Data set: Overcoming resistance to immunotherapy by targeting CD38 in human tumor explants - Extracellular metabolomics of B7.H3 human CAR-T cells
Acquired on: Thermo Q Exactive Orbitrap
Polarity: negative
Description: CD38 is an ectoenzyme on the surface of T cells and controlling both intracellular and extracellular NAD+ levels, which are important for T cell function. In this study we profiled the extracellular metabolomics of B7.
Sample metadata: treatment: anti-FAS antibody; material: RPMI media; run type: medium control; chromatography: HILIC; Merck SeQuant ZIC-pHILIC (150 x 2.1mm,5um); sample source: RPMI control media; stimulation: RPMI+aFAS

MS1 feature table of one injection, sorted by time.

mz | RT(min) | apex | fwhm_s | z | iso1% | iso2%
313.004 | 14.58 | 2.3e5 | 123 | - | - | -
145.098 | 14.64 | 1.6e6 | 31 | - | - | -
198.954 | 14.66 | 9.0e5 | 304 | - | - | -
333.046 | 14.66 | 3.5e5 | 43 | - | - | -
117.928 | 14.70 | 3.1e5 | 29 | - | - | -
273.882 | 14.74 | 1.4e6 | 87 | 1 | 7 | -
350.860 | 14.74 | 1.4e6 | 93 | - | - | -
192.911 | 14.74 | 8.9e5 | 52 | - | - | -
435.045 | 14.74 | 8.7e5 | 15 | 1 | 17 | -
196.903 | 14.74 | 8.5e5 | 48 | - | - | -
94.993 | 14.74 | 3.6e5 | 36 | - | - | -
116.928 | 14.76 | 2.4e6 | 40 | - | - | -
270.888 | 14.76 | 3.5e5 | 46 | - | - | -
351.860 | 14.80 | 3.3e5 | 96 | - | - | -
274.880 | 14.84 | 5.8e5 | 78 | - | - | -
94.993 | 14.84 | 3.7e5 | 11 | - | - | -
428.837 | 14.84 | 2.6e5 | 116 | 1 | 34 | 44
149.009 | 14.88 | 7.3e5 | 11 | 1 | 8 | -
258.920 | 14.92 | 8.2e5 | 179 | - | - | -
118.998 | 14.95 | 2.4e5 | 11 | - | - | -
112.937 | 15.01 | 2.3e6 | 12 | - | - | -
331.030 | 15.19 | 2.3e5 | 12 | - | - | -
299.062 | 15.21 | 2.6e5 | 22 | - | - | -
396.865 | 15.27 | 3.2e5 | 100 | - | - | -
96.969 | 15.33 | 1.0e6 | 22 | - | - | -
252.924 | 15.33 | 3.2e5 | 84 | - | - | -
184.000 | 15.35 | 4.5e5 | 14 | - | - | -
174.947 | 15.35 | 2.9e5 | 93 | - | - | -
242.961 | 15.35 | 2.8e5 | 301 | - | - | -
372.971 | 15.35 | 2.4e5 | 98 | - | - | -
336.898 | 15.43 | 7.5e5 | 129 | - | - | -
414.876 | 15.43 | 3.0e5 | 90 | - | - | -
234.913 | 15.43 | 2.5e5 | 84 | - | - | -
238.891 | 15.45 | 1.5e6 | 20 | - | - | -
260.873 | 15.45 | 3.0e5 | 20 | - | - | -
220.936 | 15.57 | 2.5e5 | 178 | - | - | -
135.945 | 15.59 | 9.3e5 | 60 | - | - | -
310.902 | 15.59 | 5.2e5 | 154 | - | - | -
484.879 | 15.59 | 5.0e5 | 122 | 1 | 28 | 23
276.931 | 15.59 | 4.4e5 | 180 | - | - | -
137.940 | 15.59 | 3.5e5 | 123 | - | - | -
474.842 | 15.59 | 3.2e5 | 86 | 1 | 38 | -
197.958 | 15.64 | 2.3e5 | 304 | - | - | -
170.997 | 15.76 | 3.5e5 | 171 | - | - | -
406.902 | 15.84 | 1.1e6 | 135 | 1 | 20 | -
96.969 | 15.84 | 9.3e5 | 17 | - | - | -
135.945 | 15.84 | 8.2e5 | 62 | - | - | -
298.913 | 15.86 | 4.6e5 | 172 | - | - | -
96.969 | 15.96 | 8.8e5 | 27 | - | - | -
194.939 | 15.96 | 2.4e5 | 181 | - | - | -
113.024 | 16.08 | 6.6e5 | 21 | - | - | -
94.993 | 16.10 | 4.7e5 | 7 | - | - | -
328.925 | 16.20 | 5.5e5 | 169 | 1 | 18 | -
314.886 | 16.30 | 2.5e5 | 166 | - | - | -
100.985 | 16.32 | 9.4e5 | 133 | - | - | -
467.141 | 16.32 | 2.6e5 | 159 | - | - | -
250.947 | 16.34 | 3.9e5 | 174 | - | - | -
411.089 | 16.38 | 2.7e5 | 151 | - | - | -
76.970 | 16.51 | 8.6e5 | 13 | - | - | -
96.969 | 16.51 | 8.2e5 | 29 | - | - | -
270.007 | 16.51 | 5.7e5 | 19 | 1 | 14 | -
320.895 | 16.69 | 3.2e5 | 172 | 1 | 22 | -
95.980 | 16.79 | 7.6e5 | 59 | - | - | -
89.024 | 16.81 | 1.5e6 | 57 | - | - | -
96.969 | 16.85 | 7.5e5 | 5 | - | - | -
113.024 | 16.87 | 6.0e5 | 31 | - | - | -
154.959 | 16.91 | 2.6e5 | 168 | - | - | -
100.985 | 16.93 | 1.2e6 | 40 | - | - | -
96.969 | 17.05 | 8.3e5 | 33 | - | - | -
95.980 | 17.05 | 7.5e5 | 21 | - | - | -
94.993 | 17.05 | 5.9e5 | 15 | - | - | -
172.970 | 17.07 | 4.2e5 | 193 | - | - | -
313.930 | 17.19 | 2.9e5 | 37 | - | - | -
116.928 | 17.23 | 1.1e6 | 16 | - | - | -
95.980 | 17.23 | 7.4e5 | 30 | - | - | -
154.947 | 17.25 | 1.7e6 | 107 | - | - | -
122.967 | 17.25 | 3.6e5 | 49 | - | - | -
244.905 | 17.29 | 4.0e5 | 61 | - | - | -
350.870 | 17.33 | 2.9e5 | 16 | - | - | -
80.012 | 17.39 | 1.9e6 | 5 | - | - | -
116.928 | 17.41 | 1.4e6 | 11 | - | - | -
130.087 | 17.47 | 7.6e5 | 108 | - | - | -
134.985 | 17.47 | 2.3e5 | 7 | - | - | -
266.928 | 17.49 | 3.8e5 | 13 | - | - | -
120.972 | 17.50 | 4.2e5 | 72 | - | - | -
310.877 | 17.50 | 3.4e5 | 24 | - | - | -
372.893 | 17.52 | 3.6e5 | 13 | - | - | -
416.841 | 17.56 | 3.0e5 | 20 | - | - | -
331.893 | 17.56 | 2.6e5 | 8 | - | - | -
352.862 | 17.60 | 7.1e5 | 24 | - | - | -
163.014 | 17.60 | 5.2e5 | 22 | - | - | -
375.869 | 17.60 | 3.5e5 | 8 | - | - | -
286.890 | 17.62 | 1.1e6 | 24 | - | - | -
392.854 | 17.62 | 7.1e5 | 10 | - | - | -
485.853 | 17.62 | 6.3e5 | 21 | - | - | -
206.944 | 17.62 | 4.8e5 | 36 | - | - | -
489.852 | 17.62 | 3.3e5 | 7 | - | - | -
115.076 | 17.62 | 3.1e5 | 20 | - | - | -
162.937 | 17.62 | 2.9e5 | 8 | - | - | -
817.399 | 17.64 | 1.7e6 | 15 | - | - | -
296.918 | 17.64 | 1.5e6 | 32 | - | - | -
944.692 | 17.64 | 1.0e6 | 17 | - | - | -
667.283 | 17.64 | 8.9e5 | 23 | - | - | -
268.938 | 17.64 | 7.0e5 | 16 | - | - | -
614.301 | 17.64 | 6.9e5 | 11 | - | - | -
373.884 | 17.64 | 5.5e5 | 8 | - | - | -
211.952 | 17.64 | 5.0e5 | 11 | - | - | -
141.981 | 17.64 | 3.9e5 | 19 | - | - | -
508.834 | 17.66 | 2.5e6 | 24 | - | - | -
277.924 | 17.66 | 2.2e6 | 29 | - | - | -
692.783 | 17.66 | 1.3e6 | 27 | - | - | -
449.860 | 17.66 | 7.9e5 | 22 | - | - | -
246.897 | 17.66 | 7.6e5 | 25 | - | - | -
185.976 | 17.66 | 5.8e5 | 27 | - | - | -
162.904 | 17.66 | 5.4e5 | 34 | - | - | -
180.970 | 17.66 | 4.9e5 | 33 | - | - | -
349.389 | 17.66 | 4.6e5 | 27 | - | - | -
228.838 | 17.66 | 4.1e5 | 32 | - | - | -
134.973 | 17.68 | 2.3e6 | 34 | - | - | -
898.207 | 17.68 | 2.2e6 | 21 | - | - | -
124.001 | 17.68 | 1.7e6 | 37 | - | - | -
590.814 | 17.68 | 1.6e6 | 19 | - | - | -
171.960 | 17.68 | 1.2e6 | 33 | - | - | -
294.886 | 17.68 | 1.1e6 | 31 | - | - | -
547.325 | 17.68 | 8.1e5 | 15 | - | - | -
759.761 | 17.68 | 7.0e5 | 19 | - | - | -
434.855 | 17.68 | 6.4e5 | 23 | - | - | -
761.256 | 17.68 | 6.0e5 | 9 | - | - | -
168.961 | 17.68 | 6.0e5 | 15 | - | - | -
376.886 | 17.68 | 5.8e5 | 9 | - | - | -
85.751 | 17.68 | 5.5e5 | 23 | - | - | -
879.216 | 17.68 | 5.4e5 | 21 | - | - | -
360.892 | 17.68 | 4.9e5 | 13 | - | - | -
789.740 | 17.70 | 1.9e6 | 17 | 3 | 80 | -
838.394 | 17.70 | 1.8e6 | 17 | 3 | 78 | -
966.013 | 17.70 | 1.8e6 | 16 | - | - | -
951.191 | 17.70 | 1.7e6 | 18 | - | - | -
271.937 | 17.70 | 1.4e6 | 16 | - | - | -
931.024 | 17.70 | 1.4e6 | 19 | - | - | -
909.035 | 17.70 | 1.1e6 | 22 | - | - | -
180.926 | 17.70 | 9.8e5 | 17 | - | - | -
886.726 | 17.70 | 8.8e5 | 19 | - | - | -
161.976 | 17.70 | 8.2e5 | 21 | - | - | -
916.036 | 17.70 | 7.9e5 | 11 | - | - | -
314.918 | 17.70 | 7.1e5 | 29 | - | - | -
85.752 | 17.70 | 6.7e5 | 23 | - | - | -
139.994 | 17.70 | 5.8e5 | 15 | - | - | -
230.947 | 17.70 | 5.4e5 | 15 | - | - | -
186.972 | 17.70 | 4.6e5 | 32 | - | - | -
97.524 | 17.70 | 4.0e5 | 13 | - | - | -
99.748 | 17.70 | 3.6e5 | 16 | - | - | -
99.746 | 17.70 | 3.6e5 | 23 | - | - | -
334.874 | 17.71 | 1.7e6 | 29 | - | - | -
204.970 | 17.71 | 1.7e6 | 32 | - | - | -
979.344 | 17.71 | 1.6e6 | 14 | - | - | -
387.878 | 17.71 | 1.4e6 | 16 | - | - | -
944.359 | 17.71 | 1.0e6 | 18 | - | - | -
830.738 | 17.71 | 8.9e5 | 14 | - | - | -
76.198 | 17.71 | 8.1e5 | 24 | - | - | -
527.829 | 17.71 | 7.1e5 | 23 | - | - | -
294.889 | 17.71 | 7.0e5 | 13 | - | - | -
708.273 | 17.71 | 6.3e5 | 18 | - | - | -
242.944 | 17.71 | 5.0e5 | 27 | - | - | -
97.526 | 17.71 | 3.9e5 | 17 | - | - | -
803.071 | 17.73 | 2.1e6 | 22 | - | - | -
813.736 | 17.73 | 1.9e6 | 18 | - | - | -
825.061 | 17.73 | 1.8e6 | 15 | - | - | -
303.908 | 17.73 | 1.8e6 | 18 | - | - | -
661.449 | 17.73 | 1.8e6 | 14 | - | - | -
270.942 | 17.73 | 1.5e6 | 33 | - | - | -
205.965 | 17.73 | 1.3e6 | 16 | - | - | -
356.903 | 17.73 | 1.2e6 | 23 | - | - | -
100.001 | 17.73 | 1.1e6 | 29 | - | - | -
101.989 | 17.73 | 8.6e5 | 34 | - | - | -
367.858 | 17.73 | 6.7e5 | 17 | - | - | -
87.972 | 17.73 | 5.2e5 | 24 | - | - | -
878.211 | 17.75 | 2.6e6 | 19 | 2 | 72 | -
767.750 | 17.75 | 2.1e6 | 7 | 3 | 73 | -
826.731 | 17.75 | 2.1e6 | 22 | - | - | -
683.776 | 17.75 | 2.1e6 | 17 | 3 | 71 | -
732.427 | 17.75 | 2.1e6 | 9 | 3 | 71 | -
749.764 | 17.75 | 2.0e6 | 18 | - | - | -
256.926 | 17.75 | 1.8e6 | 32 | - | - | -
389.876 | 17.75 | 1.7e6 | 27 | - | - | -
697.106 | 17.75 | 1.7e6 | 5 | - | - | -
984.175 | 17.75 | 1.6e6 | 18 | 2 | 83 | -
376.906 | 17.75 | 1.3e6 | 26 | - | - | -
311.929 | 17.75 | 1.1e6 | 19 | - | - | -
183.983 | 17.75 | 1.0e6 | 18 | - | - | -
720.267 | 17.75 | 9.7e5 | 10 | 2 | 74 | -
165.973 | 17.75 | 9.0e5 | 22 | - | - | -
70.311 | 17.75 | 8.9e5 | 23 | - | - | -
82.087 | 17.75 | 8.4e5 | 19 | - | - | -
482.870 | 17.75 | 8.0e5 | 19 | - | - | -
82.085 | 17.75 | 7.7e5 | 25 | - | - | -
87.974 | 17.75 | 6.2e5 | 22 | - | - | -
417.860 | 17.75 | 6.1e5 | 30 | - | - | -
646.788 | 17.75 | 5.8e5 | 25 | - | - | -
100.219 | 17.75 | 4.8e5 | 25 | - | - | -
93.859 | 17.75 | 4.7e5 | 19 | - | - | -
122.024 | 17.75 | 4.5e5 | 8 | - | - | -
944.023 | 17.77 | 2.5e6 | 17 | - | - | -
754.419 | 17.77 | 2.3e6 | 21 | 3 | 80 | -
162.965 | 17.77 | 2.0e6 | 32 | - | - | -
860.384 | 17.77 | 1.9e6 | 11 | 3 | 78 | -
719.096 | 17.77 | 1.9e6 | 18 | 3 | 67 | -
91.639 | 17.77 | 1.8e6 | 22 | - | - | -
228.940 | 17.77 | 1.7e6 | 31 | - | - | -
378.885 | 17.77 | 1.6e6 | 24 | - | - | -
655.289 | 17.77 | 1.4e6 | 9 | 2 | 61 | -
803.405 | 17.77 | 1.4e6 | 10 | - | - | -
79.865 | 17.77 | 1.4e6 | 22 | - | - | -
91.637 | 17.77 | 1.3e6 | 25 | - | - | -
931.360 | 17.77 | 1.3e6 | 11 | 3 | 269 | -
527.328 | 17.77 | 1.2e6 | 21 | - | - | -
190.943 | 17.77 | 1.2e6 | 36 | - | - | -
73.978 | 17.77 | 1.1e6 | 22 | - | - | -
76.200 | 17.77 | 1.1e6 | 22 | - | - | -
70.313 | 17.77 | 1.1e6 | 21 | - | - | -
103.413 | 17.77 | 1.0e6 | 19 | - | - | -
888.043 | 17.77 | 1.0e6 | 11 | - | - | -
780.759 | 17.77 | 1.0e6 | 16 | - | - | -
782.079 | 17.77 | 9.6e5 | 15 | - | - | -
705.773 | 17.77 | 9.4e5 | 19 | - | - | -
162.969 | 17.77 | 8.9e5 | 16 | - | - | -
384.875 | 17.77 | 8.8e5 | 29 | - | - | -
939.699 | 17.77 | 8.1e5 | 14 | - | - | -
687.281 | 17.77 | 7.4e5 | 17 | - | - | -
724.773 | 17.77 | 7.1e5 | 9 | - | - | -
188.930 | 17.77 | 6.2e5 | 26 | - | - | -
93.861 | 17.77 | 5.3e5 | 19 | - | - | -
727.781 | 17.77 | 5.0e5 | 10 | - | - | -
91.740 | 17.77 | 4.9e5 | 26 | - | - | -
648.118 | 17.79 | 1.7e6 | 16 | - | - | -
873.715 | 17.79 | 1.6e6 | 18 | 3 | 81 | -
895.704 | 17.79 | 1.6e6 | 9 | 3 | 85 | -
315.401 | 17.79 | 1.1e6 | 23 | - | - | -
354.892 | 17.79 | 9.0e5 | 21 | - | - | -
377.901 | 17.79 | 8.9e5 | 14 | - | - | -
880.715 | 17.79 | 8.7e5 | 11 | - | - | -
845.395 | 17.79 | 8.7e5 | 21 | - | - | -
103.411 | 17.79 | 7.8e5 | 22 | - | - | -
858.732 | 17.79 | 7.2e5 | 13 | - | - | -
774.750 | 17.79 | 7.0e5 | 16 | - | - | -
245.958 | 17.79 | 6.7e5 | 15 | - | - | -
823.411 | 17.79 | 5.5e5 | 13 | - | - | -
82.973 | 17.79 | 5.2e5 | 27 | - | - | -
83.725 | 17.79 | 4.5e5 | 25 | - | - | -
931.192 | 17.81 | 2.4e6 | 10 | 2 | 144 | -
601.805 | 17.81 | 2.1e6 | 13 | - | - | -
400.895 | 17.81 | 1.9e6 | 26 | - | - | -
162.954 | 17.81 | 1.7e6 | 21 | - | - | -
420.864 | 17.81 | 1.5e6 | 13 | - | - | -
454.351 | 17.81 | 1.5e6 | 22 | 2 | 77 | -
855.728 | 17.81 | 1.4e6 | 15 | - | - | -
335.397 | 17.81 | 1.3e6 | 25 | - | - | -
919.700 | 17.81 | 1.2e6 | 15 | - | - | -
909.369 | 17.81 | 1.0e6 | 8 | 3 | 117 | -
643.797 | 17.81 | 9.7e5 | 19 | - | - | -
402.883 | 17.81 | 9.7e5 | 31 | - | - | -
917.701 | 17.81 | 9.7e5 | 25 | - | - | -
739.428 | 17.81 | 9.6e5 | 9 | - | - | -
73.977 | 17.81 | 8.6e5 | 24 | - | - | -
468.854 | 17.81 | 8.3e5 | 30 | - | - | -
811.737 | 17.81 | 8.3e5 | 21 | - | - | -
586.816 | 17.81 | 7.7e5 | 26 | - | - | -
923.363 | 17.81 | 7.4e5 | 7 | - | - | -
957.183 | 17.81 | 7.1e5 | 14 | - | - | -
867.221 | 17.81 | 7.0e5 | 17 | - | - | -
716.790 | 17.81 | 6.4e5 | 7 | - | - | -
145.979 | 17.81 | 6.1e5 | 18 | - | - | -
162.967 | 17.83 | 2.3e6 | 32 | - | - | -
228.943 | 17.83 | 2.0e6 | 32 | - | - | -
548.827 | 17.83 | 1.8e6 | 24 | - | - | -
362.891 | 17.83 | 1.7e6 | 29 | - | - | -
294.920 | 17.83 | 1.7e6 | 31 | - | - | -
334.912 | 17.83 | 1.4e6 | 31 | - | - | -
697.440 | 17.83 | 1.3e6 | 11 | - | - | -
313.917 | 17.83 | 1.2e6 | 27 | - | - | -
167.960 | 17.83 | 1.2e6 | 11 | - | - | -
334.879 | 17.83 | 1.1e6 | 24 | - | - | -
653.793 | 17.83 | 9.8e5 | 18 | - | - | -
162.950 | 17.83 | 9.7e5 | 31 | - | - | -
347.907 | 17.83 | 8.7e5 | 18 | - | - | -
373.884 | 17.83 | 5.7e5 | 10 | - | - | -
142.982 | 17.83 | 5.6e5 | 9 | - | - | -
851.404 | 17.83 | 5.3e5 | 8 | - | - | -
156.955 | 17.85 | 1.9e6 | 23 | - | - | -
190.954 | 17.85 | 1.7e6 | 34 | - | - | -
310.934 | 17.85 | 1.1e6 | 27 | - | - | -
416.898 | 17.85 | 1.1e6 | 24 | - | - | -
648.452 | 17.85 | 8.5e5 | 9 | - | - | -
323.904 | 17.85 | 8.4e5 | 21 | - | - | -
833.744 | 17.85 | 7.9e5 | 10 | - | - | -
661.773 | 17.85 | 4.3e5 | 9 | - | - | -
966.348 | 17.87 | 1.2e6 | 17 | - | - | -
810.072 | 17.87 | 9.3e5 | 9 | - | - | -
626.129 | 17.87 | 6.8e5 | 7 | - | - | -
865.725 | 17.87 | 6.6e5 | 22 | - | - | -
360.892 | 17.87 | 4.3e5 | 8 | - | - | -
972.684 | 17.89 | 1.0e6 | 26 | - | - | -
634.297 | 17.89 | 8.1e5 | 8 | - | - | -
211.952 | 17.89 | 6.3e5 | 7 | - | - | -
376.886 | 17.89 | 5.3e5 | 14 | - | - | -
163.994 | 17.89 | 4.2e5 | 8 | - | - | -
72.534 | 17.89 | 3.0e5 | 9 | - | - | -
82.975 | 17.91 | 9.5e5 | 39 | - | - | -
392.854 | 17.91 | 6.5e5 | 10 | - | - | -
343.896 | 17.92 | 1.7e6 | 22 | - | - | -
228.922 | 17.92 | 1.2e6 | 8 | - | - | -
237.931 | 17.92 | 9.1e5 | 26 | - | - | -
966.682 | 17.92 | 7.5e5 | 25 | - | - | -
254.928 | 17.92 | 6.4e5 | 34 | - | - | -
372.893 | 17.92 | 4.9e5 | 10 | - | - | -
122.972 | 17.92 | 4.1e5 | 14 | - | - | -
481.855 | 17.92 | 3.3e5 | 6 | - | - | -
162.969 | 17.94 | 8.7e5 | 13 | - | - | -
794.729 | 17.94 | 8.7e5 | 8 | - | - | -
768.742 | 17.94 | 6.0e5 | 6 | - | - | -
122.962 | 17.94 | 5.2e5 | 13 | - | - | -
843.385 | 17.94 | 4.8e5 | 10 | - | - | -
173.957 | 17.94 | 2.9e5 | 17 | - | - | -
150.962 | 17.94 | 2.6e5 | 14 | - | - | -
746.744 | 17.96 | 2.6e6 | 11 | 1 | 17 | -
724.087 | 17.96 | 9.0e5 | 6 | - | - | -
102.990 | 17.96 | 6.3e5 | 39 | - | - | -
958.675 | 17.96 | 6.1e5 | 7 | - | - | -
832.713 | 17.98 | 2.5e6 | 7 | - | - | -
852.713 | 17.98 | 1.8e6 | 7 | - | - | -
799.729 | 17.98 | 1.7e6 | 8 | 1 | 34 | -
905.692 | 17.98 | 1.4e6 | 9 | - | - | -
938.677 | 17.98 | 1.0e6 | 8 | - | - | -
885.697 | 17.98 | 1.0e6 | 9 | - | - | -
759.409 | 17.98 | 6.9e5 | 6 | - | - | -
737.418 | 17.98 | 6.7e5 | 8 | - | - | -
900.694 | 17.98 | 6.6e5 | 6 | - | - | -
715.758 | 17.98 | 4.9e5 | 8 | - | - | -
914.026 | 17.98 | 4.2e5 | 7 | - | - | -
146.979 | 17.98 | 3.8e5 | 8 | - | - | -
609.793 | 17.98 | 3.5e5 | 6 | - | - | -
779.733 | 18.00 | 2.4e6 | 8 | 1 | 26 | -
587.797 | 18.00 | 2.1e6 | 8 | - | - | -
924.682 | 18.00 | 8.1e5 | 10 | - | - | -
662.776 | 18.00 | 8.0e5 | 9 | - | - | -
830.052 | 18.00 | 7.7e5 | 10 | - | - | -
991.661 | 18.00 | 7.6e5 | 5 | - | - | -
727.251 | 18.00 | 7.4e5 | 7 | 2 | 53 | -
514.817 | 18.00 | 6.4e5 | 8 | - | - | -
621.286 | 18.00 | 5.9e5 | 7 | - | - | -
780.234 | 18.00 | 4.6e5 | 5 | 2 | 136 | -
880.693 | 18.00 | 4.0e5 | 9 | - | - | -
187.960 | 18.00 | 3.5e5 | 6 | - | - | -
163.016 | 18.00 | 3.0e5 | 5 | - | - | -
229.025 | 18.00 | 2.9e5 | 5 | - | - | -
342.882 | 18.02 | 1.9e6 | 9 | - | - | -
409.356 | 18.02 | 1.6e6 | 8 | - | - | -
807.715 | 18.02 | 1.0e6 | 8 | - | - | -
534.813 | 18.02 | 9.3e5 | 7 | - | - | -
674.269 | 18.02 | 9.1e5 | 9 | 2 | 64 | -
774.729 | 18.02 | 4.8e5 | 8 | - | - | -
306.921 | 18.02 | 3.4e5 | 13 | - | - | -
617.780 | 18.02 | 3.0e5 | 6 | - | - | -
681.754 | 18.04 | 2.4e6 | 7 | - | - | -
461.836 | 18.04 | 2.4e6 | 8 | - | - | -
701.750 | 18.04 | 1.8e6 | 6 | 1 | 25 | -
668.763 | 18.04 | 1.5e6 | 9 | - | - | -
500.823 | 18.04 | 1.4e6 | 12 | - | - | -
754.733 | 18.04 | 1.3e6 | 6 | - | - | -
356.374 | 18.04 | 1.0e6 | 8 | - | - | -
860.699 | 18.04 | 8.8e5 | 5 | - | - | -
376.370 | 18.04 | 8.1e5 | 10 | - | - | -
913.679 | 18.04 | 6.5e5 | 6 | - | - | -
670.762 | 18.04 | 5.6e5 | 8 | - | - | -
893.683 | 18.04 | 5.5e5 | 6 | - | - | -
708.757 | 18.04 | 5.4e5 | 3 | - | - | -
606.787 | 18.04 | 5.2e5 | 9 | - | - | -
694.266 | 18.04 | 5.2e5 | 7 | - | - | -
629.273 | 18.04 | 4.0e5 | 5 | - | - | -
100.989 | 18.04 | 3.3e5 | 16 | - | - | -
588.298 | 18.04 | 2.5e5 | 8 | - | - | -
901.669 | 18.04 | 2.3e5 | 5 | - | - | -
595.784 | 18.06 | 1.9e6 | 5 | 1 | 19 | -
648.767 | 18.06 | 1.8e6 | 7 | 1 | 25 | -
575.788 | 18.06 | 1.7e6 | 7 | 1 | 23 | -
962.640 | 18.06 | 1.5e6 | 8 | - | - | -
656.753 | 18.06 | 1.4e6 | 7 | - | - | -
787.719 | 18.06 | 1.3e6 | 6 | - | - | -
302.890 | 18.06 | 1.0e6 | 10 | - | - | -
709.737 | 18.06 | 9.1e5 | 7 | - | - | -
162.954 | 18.06 | 8.8e5 | 7 | - | - | -
795.705 | 18.06 | 7.5e5 | 6 | - | - | -
762.721 | 18.06 | 6.9e5 | 6 | - | - | -
232.924 | 18.06 | 6.2e5 | 21 | - | - | -
322.886 | 18.06 | 4.7e5 | 6 | - | - | -
542.801 | 18.06 | 4.6e5 | 7 | - | - | -
394.860 | 18.06 | 4.2e5 | 9 | - | - | -
868.687 | 18.06 | 4.1e5 | 7 | - | - | -
649.269 | 18.06 | 4.1e5 | 8 | 2 | 107 | -
712.753 | 18.06 | 3.9e5 | 6 | - | - | -
266.928 | 18.06 | 3.7e5 | 17 | - | - | -
